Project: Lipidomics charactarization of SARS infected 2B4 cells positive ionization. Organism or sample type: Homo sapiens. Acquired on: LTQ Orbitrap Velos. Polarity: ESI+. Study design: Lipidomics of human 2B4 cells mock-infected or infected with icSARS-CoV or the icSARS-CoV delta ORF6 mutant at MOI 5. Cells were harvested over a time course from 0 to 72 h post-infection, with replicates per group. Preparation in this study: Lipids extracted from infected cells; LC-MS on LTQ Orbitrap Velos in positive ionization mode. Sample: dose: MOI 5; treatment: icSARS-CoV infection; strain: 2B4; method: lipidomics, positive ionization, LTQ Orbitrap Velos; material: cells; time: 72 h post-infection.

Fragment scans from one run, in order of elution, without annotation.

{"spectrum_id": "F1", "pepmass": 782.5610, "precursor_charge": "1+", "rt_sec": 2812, "masses": [184.026, 599.553, 627.570, 628.289, 641.605, 723.517], "heights": [24, 6, 100, 4, 10, 37]}

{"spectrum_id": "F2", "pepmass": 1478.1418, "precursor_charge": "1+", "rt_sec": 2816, "masses": [718.616, 719.643, 720.638, 732.589, 733.575, 734.623, 744.630, 745.658, 746.661, 748.676, 758.647, 759.821, 760.627, 761.227, 774.641, 901.759, 943.664, 1419.182], "heights": [94, 3, 2, 23, 3, 20, 20, 3, 20, 3, 4, 3, 100, 5, 16, 5, 9, 9]}

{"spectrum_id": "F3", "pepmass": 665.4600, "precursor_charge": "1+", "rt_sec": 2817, "masses": [439.204, 440.204, 441.208, 495.264, 496.267, 497.270, 551.325, 552.329, 553.332, 608.395, 609.394], "heights": [3, 12, 10, 15, 68, 100, 3, 26, 63, 3, 14]}

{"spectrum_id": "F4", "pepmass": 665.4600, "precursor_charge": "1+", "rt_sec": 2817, "masses": [552.401, 553.385, 608.537, 609.430, 610.166], "heights": [7, 13, 27, 100, 5]}

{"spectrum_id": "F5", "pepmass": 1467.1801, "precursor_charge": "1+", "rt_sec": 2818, "masses": [718.602, 719.637, 720.655, 721.633, 722.655, 723.732, 733.625, 734.673, 735.694, 745.685, 746.660, 747.674, 748.663, 749.743, 760.678, 761.721, 762.699, 903.752, 904.755, 929.766, 930.784, 1408.226], "heights": [12, 25, 80, 69, 9, 4, 4, 14, 9, 4, 82, 100, 46, 21, 10, 15, 4, 8, 7, 6, 7, 11]}

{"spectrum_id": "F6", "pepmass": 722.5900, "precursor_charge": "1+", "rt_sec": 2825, "masses": [184.073, 185.076, 186.077], "heights": [100, 25, 11]}

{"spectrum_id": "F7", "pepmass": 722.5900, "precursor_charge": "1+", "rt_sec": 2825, "masses": [184.007, 185.009, 186.015, 359.242, 364.315, 663.478], "heights": [100, 32, 12, 3, 8, 27]}

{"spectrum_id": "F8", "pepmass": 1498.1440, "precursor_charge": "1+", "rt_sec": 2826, "masses": [604.546, 718.691, 721.721, 722.611, 723.705, 732.773, 736.810, 747.791, 748.755, 749.735, 750.640, 762.769, 763.795, 764.689, 775.501, 776.527, 790.698, 795.763, 934.768, 978.790, 1123.486, 1439.355], "heights": [14, 29, 12, 17, 38, 36, 11, 29, 78, 100, 49, 13, 11, 13, 13, 16, 15, 14, 13, 12, 22, 34]}

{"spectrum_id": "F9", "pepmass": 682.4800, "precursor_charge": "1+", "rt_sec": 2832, "masses": [256.214, 264.234, 266.332, 283.248, 345.270, 444.411, 490.500, 502.495, 503.710, 504.691, 520.635, 536.553, 558.567, 572.978, 584.628, 595.100, 625.638, 626.509, 664.621, 665.635, 673.642], "heights": [2, 62, 3, 2, 3, 2, 4, 100, 2, 14, 31, 22, 16, 2, 2, 3, 2, 7, 12, 24, 8]}

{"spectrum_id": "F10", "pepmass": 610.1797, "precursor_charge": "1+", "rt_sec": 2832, "masses": [91.057, 149.044, 167.055, 221.084, 225.042, 239.094, 268.978, 281.050, 285.009, 299.061, 344.975, 355.069, 400.983, 415.035, 418.994, 440.205, 441.208, 496.267, 497.270, 498.273, 553.333], "heights": [4, 14, 4, 24, 2, 15, 3, 13, 37, 22, 6, 100, 10, 8, 8, 3, 4, 7, 16, 7, 3]}

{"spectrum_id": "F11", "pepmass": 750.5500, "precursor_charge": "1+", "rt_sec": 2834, "masses": [95.085, 120.935, 141.896, 181.785, 184.073, 185.076, 186.077, 219.260, 232.755, 241.154, 268.006, 327.052, 359.257, 361.271, 387.288, 446.942, 467.976, 479.191, 615.686, 659.832], "heights": [4, 4, 4, 4, 100, 43, 44, 4, 4, 4, 4, 4, 8, 8, 28, 4, 4, 5, 4, 4]}

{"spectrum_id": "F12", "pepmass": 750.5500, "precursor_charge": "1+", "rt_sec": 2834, "masses": [184.043, 185.014, 186.030, 187.060, 266.287, 359.257, 361.274, 364.261, 365.246, 366.249, 386.401, 387.315, 390.307, 392.303, 484.422, 510.498, 609.593, 663.630, 732.581], "heights": [75, 36, 25, 6, 3, 15, 15, 100, 6, 2, 2, 43, 60, 57, 2, 2, 17, 3, 31]}

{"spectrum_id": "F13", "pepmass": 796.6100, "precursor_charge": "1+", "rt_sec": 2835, "masses": [184.023, 185.019, 186.055, 527.402, 655.617, 736.593, 737.559], "heights": [100, 12, 3, 4, 13, 5, 8]}

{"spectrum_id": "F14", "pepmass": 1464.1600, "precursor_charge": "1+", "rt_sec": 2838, "masses": [718.622, 719.587, 720.637, 732.720, 734.723, 744.667, 745.628, 746.654, 758.632, 760.626, 901.736, 927.818, 929.726, 1405.316], "heights": [56, 4, 39, 12, 6, 27, 4, 100, 5, 14, 8, 3, 5, 5]}

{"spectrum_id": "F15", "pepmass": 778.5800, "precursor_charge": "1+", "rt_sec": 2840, "masses": [385.261, 386.257, 387.280, 389.306, 390.260, 391.086, 392.286, 393.288, 394.277, 512.284, 637.579, 760.603], "heights": [4, 7, 6, 39, 100, 2, 16, 20, 10, 2, 9, 19]}

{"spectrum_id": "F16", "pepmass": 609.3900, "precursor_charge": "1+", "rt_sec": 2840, "masses": [384.142, 385.147, 439.200, 440.205, 441.207, 495.263, 496.267, 497.270, 552.329, 553.332], "heights": [3, 3, 4, 20, 24, 6, 49, 100, 3, 20]}

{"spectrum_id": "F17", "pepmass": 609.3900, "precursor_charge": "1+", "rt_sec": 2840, "masses": [355.087, 496.321, 497.325, 552.410, 553.368, 553.993], "heights": [13, 5, 9, 23, 100, 5]}

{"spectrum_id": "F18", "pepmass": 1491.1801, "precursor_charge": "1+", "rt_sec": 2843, "masses": [718.702, 719.604, 720.625, 721.639, 744.647, 745.663, 746.661, 747.625, 748.340, 758.636, 759.654, 760.667, 761.686, 770.623, 771.636, 772.683, 773.694, 927.700, 928.725, 929.864, 930.740, 1432.214], "heights": [6, 6, 11, 9, 61, 58, 100, 98, 3, 12, 13, 12, 11, 6, 7, 16, 14, 5, 7, 5, 4, 11]}

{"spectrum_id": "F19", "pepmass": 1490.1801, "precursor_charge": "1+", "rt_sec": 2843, "masses": [718.611, 720.662, 744.643, 745.904, 746.676, 747.571, 758.676, 760.689, 770.673, 772.685, 927.713, 929.740, 1431.299], "heights": [8, 9, 64, 6, 100, 3, 12, 13, 7, 14, 8, 5, 6]}

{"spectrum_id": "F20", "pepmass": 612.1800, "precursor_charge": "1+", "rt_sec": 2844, "masses": [91.057, 149.044, 167.055, 221.083, 222.084, 223.080, 239.094, 281.049, 283.048, 285.008, 286.009, 287.006, 299.060, 300.061, 301.058, 346.974, 355.068, 356.069, 357.066, 402.981, 417.033, 420.990], "heights": [6, 20, 7, 30, 8, 10, 14, 12, 8, 31, 11, 23, 19, 8, 15, 7, 64, 36, 100, 12, 9, 9]}

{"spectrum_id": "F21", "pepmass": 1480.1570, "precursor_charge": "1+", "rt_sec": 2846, "masses": [718.701, 719.740, 720.656, 721.682, 733.664, 734.642, 746.674, 747.675, 748.686, 760.654, 761.675, 762.672, 774.662, 903.672, 917.732, 943.722, 1421.249], "heights": [3, 6, 100, 2, 3, 36, 38, 5, 7, 78, 6, 4, 15, 3, 3, 10, 8]}

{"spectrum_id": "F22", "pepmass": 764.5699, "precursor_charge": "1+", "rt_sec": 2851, "masses": [184.031, 185.105, 186.082, 280.216, 359.286, 373.374, 378.267, 387.336, 392.361, 404.302, 406.389, 579.595, 609.589, 623.625, 663.564, 705.654, 746.608], "heights": [42, 10, 14, 3, 6, 5, 100, 42, 17, 11, 8, 8, 3, 47, 15, 3, 24]}

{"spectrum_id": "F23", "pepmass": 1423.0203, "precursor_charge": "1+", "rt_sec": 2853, "masses": [678.705, 692.790, 703.790, 704.603, 705.681, 706.690, 707.737, 718.639, 720.689, 721.721, 734.723, 735.638, 748.732, 828.922, 845.847, 889.776, 902.766, 903.755, 904.642, 917.669, 932.992, 1365.410], "heights": [29, 18, 26, 28, 9, 38, 6, 81, 100, 22, 7, 21, 8, 7, 9, 6, 6, 25, 31, 7, 6, 8]}

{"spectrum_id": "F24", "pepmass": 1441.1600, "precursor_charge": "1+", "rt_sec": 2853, "masses": [720.645, 721.648, 722.749, 734.657, 735.731, 903.703, 904.757, 1382.245], "heights": [100, 97, 3, 13, 17, 7, 9, 6]}

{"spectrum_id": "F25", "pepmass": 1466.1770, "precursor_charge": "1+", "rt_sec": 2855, "masses": [718.733, 719.936, 720.680, 721.747, 734.671, 746.673, 747.667, 748.754, 760.698, 903.807, 929.793, 1407.299], "heights": [2, 6, 87, 3, 15, 100, 6, 3, 16, 9, 7, 7]}

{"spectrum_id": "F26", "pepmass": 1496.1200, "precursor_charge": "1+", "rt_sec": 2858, "masses": [720.713, 721.722, 722.742, 723.692, 735.570, 736.652, 746.695, 747.648, 748.720, 749.651, 750.691, 761.654, 762.719, 763.750, 773.855, 774.719, 775.693, 776.721, 788.726, 931.814, 932.818, 1437.262], "heights": [9, 14, 16, 6, 7, 6, 30, 84, 100, 88, 36, 24, 17, 6, 6, 13, 23, 6, 7, 8, 10, 12]}

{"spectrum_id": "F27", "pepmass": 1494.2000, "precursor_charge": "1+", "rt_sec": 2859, "masses": [720.675, 721.679, 722.708, 734.688, 746.630, 747.642, 748.642, 760.665, 761.672, 762.662, 772.694, 773.626, 774.725, 832.850, 929.682, 930.823, 931.802, 1435.127], "heights": [7, 7, 4, 3, 61, 100, 61, 12, 16, 8, 6, 10, 10, 2, 3, 10, 5, 8]}

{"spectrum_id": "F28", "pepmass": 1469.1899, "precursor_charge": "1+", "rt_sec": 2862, "masses": [720.683, 721.667, 722.679, 723.678, 734.662, 735.711, 736.775, 737.780, 746.684, 747.707, 748.697, 749.684, 760.772, 761.718, 762.709, 763.692, 904.776, 905.839, 930.824, 931.791, 932.825, 1410.323], "heights": [39, 86, 84, 31, 6, 12, 16, 6, 33, 92, 100, 43, 6, 13, 14, 8, 6, 7, 8, 8, 5, 13]}

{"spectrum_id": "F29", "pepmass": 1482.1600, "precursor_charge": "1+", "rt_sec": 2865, "masses": [720.677, 721.678, 722.677, 734.642, 735.692, 736.670, 746.666, 747.676, 748.648, 749.672, 760.770, 761.672, 762.667, 774.640, 775.728, 776.727, 806.935, 917.966, 943.778, 944.794, 945.755, 1423.147], "heights": [57, 100, 54, 19, 29, 16, 19, 26, 19, 4, 35, 69, 45, 4, 8, 10, 2, 2, 4, 9, 5, 12]}

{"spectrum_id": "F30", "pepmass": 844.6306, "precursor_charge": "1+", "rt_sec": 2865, "masses": [182.135, 184.000, 308.152, 505.311, 506.369, 659.655, 703.650, 729.538, 784.511, 785.602, 786.560, 826.789], "heights": [100, 4, 7, 3, 2, 47, 3, 2, 28, 39, 7, 5]}

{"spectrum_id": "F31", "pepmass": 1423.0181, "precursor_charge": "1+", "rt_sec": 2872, "masses": [678.563, 703.724, 705.530, 717.633, 718.657, 720.786, 734.706, 746.761, 845.724, 860.659, 871.761, 883.970, 885.657, 901.793, 903.774, 905.057, 1360.216, 1364.003, 1423.039], "heights": [6, 48, 13, 7, 8, 90, 18, 14, 6, 7, 5, 5, 4, 14, 100, 5, 6, 4, 3]}

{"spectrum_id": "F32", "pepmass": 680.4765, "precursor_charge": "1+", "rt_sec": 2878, "masses": [249.270, 341.385, 368.291, 526.544, 556.527, 606.602, 623.385, 624.518, 662.615, 663.542, 664.836, 672.574], "heights": [5, 15, 3, 12, 5, 10, 5, 100, 33, 58, 4, 33]}

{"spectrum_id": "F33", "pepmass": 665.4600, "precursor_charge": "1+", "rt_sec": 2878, "masses": [439.203, 440.204, 441.206, 495.261, 496.266, 497.269, 551.329, 552.329, 553.332, 608.389, 609.395], "heights": [4, 15, 12, 13, 68, 100, 3, 23, 58, 2, 11]}

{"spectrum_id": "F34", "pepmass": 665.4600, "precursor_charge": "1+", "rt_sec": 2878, "masses": [552.364, 553.365, 608.502, 609.417, 610.095], "heights": [6, 13, 22, 100, 4]}

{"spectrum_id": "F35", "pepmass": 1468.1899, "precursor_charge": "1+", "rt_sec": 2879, "masses": [720.638, 721.634, 722.646, 723.694, 734.749, 735.648, 736.609, 746.648, 747.643, 748.642, 760.757, 761.744, 762.749, 903.816, 904.717, 905.779, 929.704, 930.766, 931.748, 1409.190], "heights": [56, 89, 45, 2, 7, 13, 7, 51, 100, 62, 8, 15, 8, 4, 7, 3, 4, 6, 5, 11]}

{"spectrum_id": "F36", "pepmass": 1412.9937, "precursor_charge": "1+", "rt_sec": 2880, "masses": [690.808, 692.656, 693.760, 720.718, 721.741, 723.363, 735.510, 844.912, 876.669, 889.759, 903.747, 904.834, 1354.137], "heights": [8, 58, 56, 43, 100, 6, 49, 11, 6, 3, 7, 12, 16]}

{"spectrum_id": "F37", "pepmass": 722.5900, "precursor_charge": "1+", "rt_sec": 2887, "masses": [184.073, 185.076, 186.077], "heights": [100, 26, 11]}

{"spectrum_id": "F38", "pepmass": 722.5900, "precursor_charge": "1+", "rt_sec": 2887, "masses": [184.031, 185.032, 186.050, 364.342, 663.504], "heights": [100, 30, 13, 3, 14]}

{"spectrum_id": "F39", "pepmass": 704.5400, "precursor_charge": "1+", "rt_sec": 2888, "masses": [184.073, 185.076, 266.283, 267.286, 339.288, 340.291, 341.294, 365.263], "heights": [100, 11, 2, 3, 10, 21, 11, 3]}

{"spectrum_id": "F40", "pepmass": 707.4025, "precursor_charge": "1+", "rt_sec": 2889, "masses": [184.052, 185.025, 321.996, 333.348, 351.336, 688.719, 689.826, 690.436], "heights": [100, 14, 11, 9, 37, 2, 6, 21]}

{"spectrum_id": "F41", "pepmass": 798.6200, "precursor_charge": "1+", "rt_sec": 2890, "masses": [184.043, 185.023, 186.015, 657.594, 664.530, 675.618, 739.556, 755.566], "heights": [100, 19, 4, 6, 3, 2, 2, 26]}

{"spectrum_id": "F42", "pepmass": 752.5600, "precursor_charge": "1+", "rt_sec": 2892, "masses": [266.293, 361.283, 363.415, 364.276, 365.264, 389.307, 390.292, 392.321, 611.578, 734.625], "heights": [2, 16, 3, 100, 4, 43, 10, 64, 15, 26]}

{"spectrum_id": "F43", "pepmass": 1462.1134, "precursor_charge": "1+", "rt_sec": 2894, "masses": [692.662, 704.676, 716.697, 718.662, 719.320, 720.654, 730.696, 732.756, 742.641, 744.647, 746.725, 747.892, 758.750, 760.726, 772.713, 842.734, 901.908, 927.729, 941.954, 955.742, 1279.246, 1403.336], "heights": [4, 3, 14, 81, 3, 21, 10, 10, 12, 100, 45, 7, 20, 7, 10, 3, 7, 5, 2, 3, 3, 10]}

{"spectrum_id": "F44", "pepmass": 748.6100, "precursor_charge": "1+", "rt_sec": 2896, "masses": [184.017, 185.013, 186.001, 364.240, 385.255], "heights": [100, 27, 11, 6, 3]}

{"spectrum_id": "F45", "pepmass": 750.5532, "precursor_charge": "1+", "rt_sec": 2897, "masses": [184.049, 185.047, 186.070, 359.271, 361.269, 364.259, 365.242, 366.323, 386.362, 387.297, 390.291, 392.313, 412.377, 609.562, 707.571, 732.610], "heights": [17, 7, 6, 11, 13, 100, 5, 2, 2, 45, 61, 33, 3, 18, 27, 30]}

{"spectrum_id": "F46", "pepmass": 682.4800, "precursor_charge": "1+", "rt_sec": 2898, "masses": [264.264, 279.245, 280.309, 283.341, 383.353, 441.306, 442.302, 490.584, 502.560, 504.539, 520.487, 536.563, 544.669, 558.540, 562.564, 584.561, 595.140, 626.577, 646.793, 664.630, 665.555, 673.745], "heights": [77, 7, 5, 5, 6, 20, 28, 7, 100, 15, 38, 5, 9, 10, 87, 91, 4, 16, 4, 46, 39, 14]}

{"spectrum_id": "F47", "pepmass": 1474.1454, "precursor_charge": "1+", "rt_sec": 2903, "masses": [678.551, 703.684, 704.689, 706.613, 716.761, 718.640, 720.667, 730.774, 742.716, 744.707, 754.767, 756.554, 768.800, 770.706, 771.904, 772.721, 796.708, 810.829, 890.546, 951.562, 953.656, 954.702], "heights": [19, 30, 31, 49, 37, 23, 29, 51, 49, 48, 33, 23, 49, 100, 36, 33, 35, 19, 23, 23, 63, 33]}

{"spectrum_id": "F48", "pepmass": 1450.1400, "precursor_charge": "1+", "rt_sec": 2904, "masses": [690.675, 692.668, 703.824, 704.705, 705.855, 706.709, 718.611, 720.688, 730.696, 732.656, 744.637, 746.654, 747.573, 758.794, 760.768, 901.844, 915.922, 928.626, 929.837, 930.795, 931.642, 1391.131], "heights": [18, 8, 12, 29, 14, 13, 100, 18, 9, 68, 32, 90, 28, 12, 26, 10, 13, 9, 13, 23, 7, 7]}

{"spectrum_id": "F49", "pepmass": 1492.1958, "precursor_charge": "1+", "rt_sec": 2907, "masses": [720.629, 732.675, 734.682, 745.646, 746.657, 747.642, 748.640, 760.651, 772.680, 929.781, 1433.185], "heights": [7, 4, 2, 3, 100, 6, 3, 18, 11, 6, 5]}

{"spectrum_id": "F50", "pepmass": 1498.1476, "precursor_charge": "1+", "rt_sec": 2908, "masses": [704.912, 720.604, 722.949, 724.786, 725.926, 732.769, 736.749, 737.714, 746.612, 749.700, 750.615, 762.804, 764.879, 766.800, 768.722, 776.917, 780.727, 792.701, 796.686, 915.634, 1438.218, 1439.212], "heights": [23, 23, 26, 23, 32, 62, 51, 23, 25, 30, 65, 100, 47, 47, 27, 27, 36, 61, 37, 25, 42, 38]}

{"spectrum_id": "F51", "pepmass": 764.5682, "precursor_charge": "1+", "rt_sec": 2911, "masses": [91.053, 93.069, 102.127, 105.070, 131.083, 148.071, 165.996, 184.073, 185.076, 186.077, 187.080, 280.298, 334.980, 378.274, 387.287, 484.177, 652.491, 721.067], "heights": [2, 2, 67, 2, 3, 2, 2, 100, 24, 21, 3, 3, 2, 4, 20, 2, 2, 2]}

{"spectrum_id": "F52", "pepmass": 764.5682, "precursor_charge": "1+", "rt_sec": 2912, "masses": [184.013, 184.998, 186.018, 187.059, 359.230, 378.265, 387.293, 392.356, 404.313, 406.284, 579.650, 623.542, 663.616, 721.610, 746.591], "heights": [48, 13, 11, 2, 11, 100, 33, 5, 6, 36, 6, 48, 2, 2, 20]}

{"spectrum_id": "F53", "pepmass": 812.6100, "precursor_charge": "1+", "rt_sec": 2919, "masses": [183.999, 184.931, 627.565, 628.615, 752.578, 753.615], "heights": [100, 5, 51, 2, 13, 6]}

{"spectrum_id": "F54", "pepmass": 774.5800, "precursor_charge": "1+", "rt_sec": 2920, "masses": [184.031, 185.010, 186.033, 385.246, 390.287, 633.584, 731.567], "heights": [100, 13, 3, 2, 6, 3, 18]}

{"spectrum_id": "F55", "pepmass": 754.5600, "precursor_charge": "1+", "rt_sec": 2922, "masses": [361.252, 362.258, 363.255, 364.243, 365.263, 390.285, 391.354, 392.296, 393.276, 394.268, 613.561, 695.496, 736.596], "heights": [15, 27, 18, 3, 4, 3, 2, 64, 100, 58, 50, 4, 34]}

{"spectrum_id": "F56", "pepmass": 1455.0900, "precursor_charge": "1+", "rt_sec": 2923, "masses": [693.760, 707.566, 709.730, 719.667, 720.642, 721.716, 722.776, 723.786, 734.715, 735.693, 736.513, 737.433, 746.711, 748.755, 749.753, 761.807, 777.762, 917.743, 918.774, 932.822, 1069.099, 1396.368], "heights": [3, 17, 2, 3, 91, 88, 14, 2, 100, 78, 4, 2, 3, 14, 23, 2, 2, 6, 12, 4, 2, 5]}

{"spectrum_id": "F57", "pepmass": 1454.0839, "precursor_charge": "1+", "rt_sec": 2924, "masses": [693.713, 707.682, 708.761, 719.726, 720.610, 721.663, 722.576, 733.780, 734.719, 736.653, 746.704, 747.853, 748.784, 749.857, 761.752, 819.783, 858.710, 903.736, 917.624, 1395.147], "heights": [2, 6, 5, 3, 100, 13, 3, 3, 93, 2, 10, 3, 28, 3, 5, 2, 3, 5, 8, 6]}

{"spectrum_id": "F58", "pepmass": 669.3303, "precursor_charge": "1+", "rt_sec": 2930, "masses": [95.085, 97.101, 109.101, 123.116, 340.003, 407.268, 445.244, 501.311, 539.363, 557.372, 595.428, 613.434], "heights": [4, 3, 4, 3, 8, 2, 2, 27, 3, 100, 3, 23]}

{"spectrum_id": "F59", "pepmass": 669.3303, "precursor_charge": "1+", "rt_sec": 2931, "masses": [277.265, 295.236, 339.966, 557.365, 613.455, 650.770, 652.181], "heights": [3, 24, 7, 10, 100, 3, 31]}

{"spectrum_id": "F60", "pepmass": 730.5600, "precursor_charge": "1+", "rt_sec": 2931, "masses": [95.085, 97.101, 109.101, 111.116, 121.101, 135.116, 184.073, 266.283, 292.298, 293.302, 339.288, 340.291, 341.294, 390.275, 391.278, 392.281, 589.558], "heights": [3, 6, 2, 3, 2, 2, 100, 2, 2, 3, 21, 32, 20, 4, 6, 3, 4]}

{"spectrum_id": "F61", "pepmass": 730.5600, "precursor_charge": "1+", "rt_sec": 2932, "masses": [184.011, 339.287, 340.281, 341.268, 390.289, 391.282, 392.280, 589.600, 712.618], "heights": [11, 9, 12, 8, 33, 55, 36, 100, 16]}

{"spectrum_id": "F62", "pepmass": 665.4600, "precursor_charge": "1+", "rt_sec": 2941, "masses": [384.140, 439.200, 440.204, 441.208, 495.264, 496.267, 497.269, 552.329, 553.332, 609.393], "heights": [3, 5, 20, 20, 13, 76, 100, 18, 41, 5]}

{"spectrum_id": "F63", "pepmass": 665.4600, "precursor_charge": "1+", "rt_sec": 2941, "masses": [552.396, 553.361, 608.495, 609.445], "heights": [6, 13, 21, 100]}
